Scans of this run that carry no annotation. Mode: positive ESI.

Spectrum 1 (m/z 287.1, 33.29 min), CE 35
174.1:2 201.1:2 241.0:28 242.1:3 250.9:1 265.5:1 268.9:100 269.9:14

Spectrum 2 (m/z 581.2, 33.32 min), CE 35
303.1:9 367.2:2 435.0:9 448.9:100 450.0:10 553.4:1

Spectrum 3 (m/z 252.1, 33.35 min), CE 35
88.0:5 116.1:4 134.0:100 135.1:5 206.0:2 207.1:10 208.2:2 234.0:85 235.2:13

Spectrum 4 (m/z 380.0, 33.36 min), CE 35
309.9:20 311.0:45 312.0:100 313.0:12

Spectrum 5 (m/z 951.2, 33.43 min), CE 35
485.0:2 487.1:100 487.9:1 717.0:6 718.0:1

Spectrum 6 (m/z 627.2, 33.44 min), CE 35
303.1:44 304.0:4 333.1:5 465.1:100 466.1:3 495.0:2 583.0:1 608.2:2 609.1:1

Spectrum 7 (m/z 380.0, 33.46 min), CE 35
310.0:19 311.0:43 312.0:100 313.1:12

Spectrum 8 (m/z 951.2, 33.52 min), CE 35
485.1:1 487.1:100 488.0:2 716.3:3 716.9:4 717.6:3

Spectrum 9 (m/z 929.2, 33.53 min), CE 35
433.1:44 629.4:49 630.3:43 722.2:45 753.2:50 765.0:100 767.2:79 792.4:45 797.5:65 798.4:58 810.8:73 814.1:42 825.4:48 910.7:44

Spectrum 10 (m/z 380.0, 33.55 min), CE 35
309.9:20 310.9:43 312.0:100 313.0:12

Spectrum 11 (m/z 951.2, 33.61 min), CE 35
485.1:2 487.1:100 716.4:4 717.2:5 718.2:2

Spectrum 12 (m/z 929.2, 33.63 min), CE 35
464.7:30 548.7:26 603.4:25 629.1:36 765.1:71 766.3:20 767.1:47 768.0:38 845.5:24 855.7:28 898.5:21 909.5:100 910.6:62 911.6:41

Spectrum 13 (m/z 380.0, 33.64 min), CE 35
310.0:16 311.0:45 312.0:100 313.0:13

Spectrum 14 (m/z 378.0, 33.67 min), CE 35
308.0:5 309.3:24 310.0:100 311.0:14

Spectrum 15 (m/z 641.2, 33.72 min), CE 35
302.1:4 317.1:100 317.9:1 478.8:14

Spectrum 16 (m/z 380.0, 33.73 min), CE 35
309.9:17 310.9:39 311.9:100 313.0:12

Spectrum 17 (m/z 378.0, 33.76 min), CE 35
307.9:5 309.2:25 310.0:100 311.0:12

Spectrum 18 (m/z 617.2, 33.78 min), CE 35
471.1:100 472.1:22 541.4:1 542.2:6

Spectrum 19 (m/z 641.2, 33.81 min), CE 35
302.1:4 317.1:100 318.0:2 478.8:15 594.8:1

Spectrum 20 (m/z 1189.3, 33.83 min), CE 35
474.2:6 527.1:6 595.4:12 753.2:8 801.4:100 919.9:46 995.1:10 1011.5:10 1055.3:18 1134.8:7 1141.6:14 1160.4:10 1170.6:6 1171.3:10

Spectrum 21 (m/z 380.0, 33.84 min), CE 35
309.9:15 310.9:42 311.9:100 312.9:14

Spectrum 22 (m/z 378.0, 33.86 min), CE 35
308.0:6 309.2:23 309.9:100 310.9:13

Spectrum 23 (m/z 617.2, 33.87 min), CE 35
469.1:2 471.1:100 472.2:23 541.9:8 542.8:3

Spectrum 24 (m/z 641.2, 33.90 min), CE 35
302.1:4 317.1:100 317.9:1 359.3:2 461.1:2 478.9:12 493.0:3 594.9:10

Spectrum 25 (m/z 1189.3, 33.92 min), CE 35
389.2:50 474.3:41 475.1:14 755.3:30 766.6:39 896.3:36 914.7:66 1031.5:67 1034.1:68 1043.6:86 1127.3:30 1134.6:100 1156.4:82 1169.4:76

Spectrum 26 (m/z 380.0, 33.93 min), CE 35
310.0:16 311.1:57 312.0:100 313.0:13

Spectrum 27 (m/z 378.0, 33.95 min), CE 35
308.0:5 309.1:20 309.9:100 311.0:14

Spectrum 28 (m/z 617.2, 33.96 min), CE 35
455.1:1 468.9:1 471.0:100 472.1:20 542.0:8 543.2:1

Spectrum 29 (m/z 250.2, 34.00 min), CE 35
101.1:5 114.9:34 116.1:4 117.1:10 132.9:2 135.1:1 159.1:1 173.0:100 174.0:13 175.0:8 191.0:1 230.0:1 231.0:5

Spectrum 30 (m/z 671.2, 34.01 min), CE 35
297.1:3 332.2:2 347.1:100 508.9:13

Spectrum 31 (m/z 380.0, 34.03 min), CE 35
310.0:20 311.0:44 312.0:100 313.0:12

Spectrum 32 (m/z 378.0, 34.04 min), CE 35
308.0:6 309.2:25 309.9:100 311.0:14

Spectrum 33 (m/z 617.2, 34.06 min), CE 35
471.1:100 472.1:20 542.1:4 597.1:1

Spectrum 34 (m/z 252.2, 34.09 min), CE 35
114.9:2 117.2:2 173.0:3 174.2:4 175.1:7 195.1:4 197.1:2 207.1:100 208.1:6 210.3:2 210.9:7 231.0:3 233.0:3 234.9:4

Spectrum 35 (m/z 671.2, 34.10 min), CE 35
297.2:1 332.1:3 347.2:100 347.9:2 496.2:2 508.9:11

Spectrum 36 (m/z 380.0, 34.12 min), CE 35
309.9:18 311.0:47 312.0:100 313.0:11 335.2:2

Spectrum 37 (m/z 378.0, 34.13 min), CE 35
308.0:5 309.2:22 310.0:100 311.1:12

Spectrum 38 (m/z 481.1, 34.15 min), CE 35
319.1:100 320.0:5 439.1:1 440.0:8 441.2:1 457.5:1 463.1:1

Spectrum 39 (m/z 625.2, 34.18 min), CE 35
317.1:27 318.1:3 463.0:100 464.0:11 479.0:2

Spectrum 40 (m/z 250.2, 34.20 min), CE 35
101.0:5 115.0:31 116.0:2 117.0:13 133.1:1 135.2:1 173.0:100 174.0:12 175.0:7 191.1:2 231.0:6

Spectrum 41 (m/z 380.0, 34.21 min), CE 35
309.9:17 310.9:50 311.9:100 312.9:13

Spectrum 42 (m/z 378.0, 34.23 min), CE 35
308.1:6 309.2:22 310.0:100 311.1:13

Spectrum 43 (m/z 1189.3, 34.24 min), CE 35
637.4:28 730.9:60 740.8:7 756.0:25 757.3:17 810.4:100 881.4:9 919.5:23 932.7:11 1003.4:20 1028.1:46 1041.2:16 1055.1:11 1140.2:21

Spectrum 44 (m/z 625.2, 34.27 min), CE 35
317.2:29 318.1:3 463.0:100 464.0:12 478.9:3

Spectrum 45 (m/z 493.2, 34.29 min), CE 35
299.4:24 315.2:22 316.8:79 329.2:32 345.1:22 347.2:88 348.3:31 393.3:37 449.6:24 451.3:88 457.2:48 466.8:28 475.1:31 477.1:100

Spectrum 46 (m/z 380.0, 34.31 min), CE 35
310.0:17 311.0:44 312.0:100 313.0:11

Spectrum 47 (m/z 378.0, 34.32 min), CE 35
308.0:5 309.1:22 309.9:100 310.9:13

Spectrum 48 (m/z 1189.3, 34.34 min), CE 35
419.3:46 503.4:50 739.4:93 813.0:75 868.3:71 980.7:59 1012.3:90 1041.7:100 1044.1:54 1092.9:81 1126.3:67 1155.6:74 1170.7:60 1171.9:68

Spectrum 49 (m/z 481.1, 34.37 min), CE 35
319.1:100 320.1:3 439.9:5

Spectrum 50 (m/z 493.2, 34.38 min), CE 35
329.1:33 330.4:26 331.2:30 410.9:84 433.2:29 446.0:26 449.1:22 451.2:98 456.7:29 474.1:63 475.1:82 476.4:40 477.3:100 482.6:49

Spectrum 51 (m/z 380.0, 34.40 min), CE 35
310.0:17 311.0:41 311.9:100 312.9:13

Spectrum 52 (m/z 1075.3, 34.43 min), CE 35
664.3:44 829.5:68 830.1:72 867.1:41 896.1:45 912.0:46 928.2:41 929.2:54 938.3:24 955.7:21 979.1:100 1012.1:35 1044.5:32 1057.0:50

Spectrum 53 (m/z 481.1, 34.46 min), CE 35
319.0:100 320.1:3 440.0:2

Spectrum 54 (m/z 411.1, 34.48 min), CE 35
342.0:1 343.9:1 349.1:7 375.1:3 393.1:100 394.1:6

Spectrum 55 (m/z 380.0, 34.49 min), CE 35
309.9:19 310.9:35 311.9:100 313.0:13

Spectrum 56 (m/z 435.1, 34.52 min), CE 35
303.1:100 304.2:8 347.1:3 371.3:3 389.1:9 390.2:2 416.9:2

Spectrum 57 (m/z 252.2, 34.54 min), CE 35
115.0:2 173.0:3 173.9:3 174.9:7 195.1:3 207.1:100 208.2:6 210.0:2 211.0:9 212.1:3 229.0:2 230.7:2 233.2:3 234.2:2

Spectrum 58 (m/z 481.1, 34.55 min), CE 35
319.1:100 320.1:4 321.1:1 439.2:1 440.0:5

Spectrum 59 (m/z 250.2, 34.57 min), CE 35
100.9:5 115.0:32 116.0:4 117.0:12 173.0:100 174.0:10 175.0:7 231.0:4

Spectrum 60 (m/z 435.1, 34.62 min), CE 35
303.1:100 304.2:8 389.1:1 417.1:2

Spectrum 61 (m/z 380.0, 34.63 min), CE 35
310.0:16 310.9:43 311.9:100 313.0:14

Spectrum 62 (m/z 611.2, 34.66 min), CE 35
195.2:13 236.2:8 287.1:86 365.2:13 368.2:10 397.2:100 398.2:28 436.1:13 448.2:93 449.1:44 450.2:8 577.3:26 578.2:6 592.3:5

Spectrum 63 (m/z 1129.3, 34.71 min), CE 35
810.7:10 811.6:6 996.6:3 997.7:3 998.6:6 1023.2:3 1067.3:7 1068.5:22 1069.6:100 1070.7:19 1097.2:3 1099.8:4 1109.5:25 1110.5:5

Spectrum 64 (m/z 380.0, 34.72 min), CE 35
309.9:15 310.9:41 311.9:100 312.9:12

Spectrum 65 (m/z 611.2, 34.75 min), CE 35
195.2:6 236.1:4 287.1:100 365.2:8 366.2:3 368.1:6 397.3:58 398.3:14 436.2:4 448.2:52 449.1:40 450.2:5 577.2:13 578.3:4

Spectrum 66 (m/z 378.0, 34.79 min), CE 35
308.1:6 309.2:20 309.9:100 310.9:13

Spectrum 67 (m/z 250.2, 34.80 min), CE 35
101.0:6 115.0:31 116.3:4 117.1:10 133.2:1 173.0:100 174.0:9 175.0:7 176.1:1 191.1:1 230.9:6

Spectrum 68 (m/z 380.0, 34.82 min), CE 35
309.9:23 311.0:46 312.0:100 313.0:10

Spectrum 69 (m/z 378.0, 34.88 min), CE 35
308.0:5 309.2:26 310.0:100 311.1:12

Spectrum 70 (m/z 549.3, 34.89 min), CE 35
211.2:7 284.2:1 302.2:1 372.3:2 373.0:4 383.2:2 384.2:1 401.2:100 402.2:19 403.2:8 419.0:5 504.2:3 530.1:6 531.2:3

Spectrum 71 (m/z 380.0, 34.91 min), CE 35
310.0:22 311.0:46 311.9:100 313.0:13

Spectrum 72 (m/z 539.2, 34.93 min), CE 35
340.3:24 377.1:20 440.0:16 450.5:22 451.3:24 452.2:23 453.2:46 494.1:35 495.2:37 497.2:26 503.3:21 519.1:41 520.2:45 521.1:100

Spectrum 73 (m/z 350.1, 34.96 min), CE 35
102.1:25 105.1:17 109.0:8 127.0:37 144.9:31 213.0:12 230.9:78 232.0:7 248.9:15 303.0:20 314.1:10 331.4:8 332.0:100 333.1:11

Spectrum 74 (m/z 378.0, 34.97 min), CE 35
307.9:5 309.1:19 310.0:100 311.0:11

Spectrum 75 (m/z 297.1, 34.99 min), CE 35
147.1:100 148.2:2 165.0:6 249.1:1 250.1:5 251.1:1 279.1:24

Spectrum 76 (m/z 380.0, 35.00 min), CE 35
310.0:16 311.0:41 312.0:100 313.0:12

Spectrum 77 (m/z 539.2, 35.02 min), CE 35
340.3:46 376.2:50 390.2:32 419.1:34 432.9:100 448.1:42 452.2:30 464.9:40 495.3:42 519.4:29 520.1:75 521.1:57 522.2:37 529.0:32

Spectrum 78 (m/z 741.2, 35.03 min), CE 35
287.1:67 329.1:2 415.2:2 433.0:100 561.0:1 579.0:15 595.1:8

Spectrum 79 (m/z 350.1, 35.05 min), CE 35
102.2:17 105.1:12 109.1:6 127.0:33 145.0:20 159.1:5 213.0:9 231.0:73 249.1:10 303.2:10 314.0:9 331.2:6 332.1:100 333.1:16

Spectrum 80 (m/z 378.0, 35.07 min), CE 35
308.0:4 309.2:23 310.0:100 311.1:12

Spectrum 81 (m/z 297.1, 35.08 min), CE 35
147.0:100 148.0:3 165.2:5 279.2:22

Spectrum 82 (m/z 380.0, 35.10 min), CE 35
309.9:20 311.0:39 311.9:100 313.0:13

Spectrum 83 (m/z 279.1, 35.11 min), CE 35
147.1:100 148.0:8 148.9:2 204.9:3 233.0:1 237.0:5 239.2:1 261.1:1

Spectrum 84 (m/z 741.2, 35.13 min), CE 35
287.1:70 329.1:2 397.2:1 415.2:1 433.0:100 579.0:16 595.0:9

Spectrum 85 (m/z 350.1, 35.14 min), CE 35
102.1:8 105.1:6 109.1:3 127.0:18 145.1:8 187.2:4 231.1:34 249.0:13 258.0:7 303.1:6 313.5:3 314.2:5 332.0:100 333.0:6

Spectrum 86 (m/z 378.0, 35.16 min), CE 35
308.1:5 309.2:23 310.0:100 311.0:11

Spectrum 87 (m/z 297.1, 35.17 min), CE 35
147.1:100 148.2:2 165.1:5 279.0:22

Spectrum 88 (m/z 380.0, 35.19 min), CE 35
310.0:21 311.0:40 311.9:100 313.0:11 335.0:2

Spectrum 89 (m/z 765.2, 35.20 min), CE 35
291.2:13 311.2:82 323.1:81 325.1:24 331.1:76 341.0:23 378.0:16 401.2:14 523.1:21 541.0:35 559.1:100 589.1:19 617.1:56 735.0:30

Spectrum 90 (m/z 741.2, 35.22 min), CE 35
287.1:73 329.0:2 397.1:1 415.2:2 433.0:100 453.9:2 457.1:1 577.1:3 579.0:19 591.2:1 595.1:11 722.4:1 723.2:1

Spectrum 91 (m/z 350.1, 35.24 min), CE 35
102.1:12 105.0:9 109.1:2 127.1:16 145.1:6 187.0:4 213.0:2 230.9:42 248.9:17 258.0:5 288.2:2 313.9:5 332.0:100 333.1:7

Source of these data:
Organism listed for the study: Lotus japonicus
MS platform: LTQ-FT (Thermo Fisher Scientific)
Sample: organism: Lotus japonicus; ecotype: B-129; tissue: flower
Project: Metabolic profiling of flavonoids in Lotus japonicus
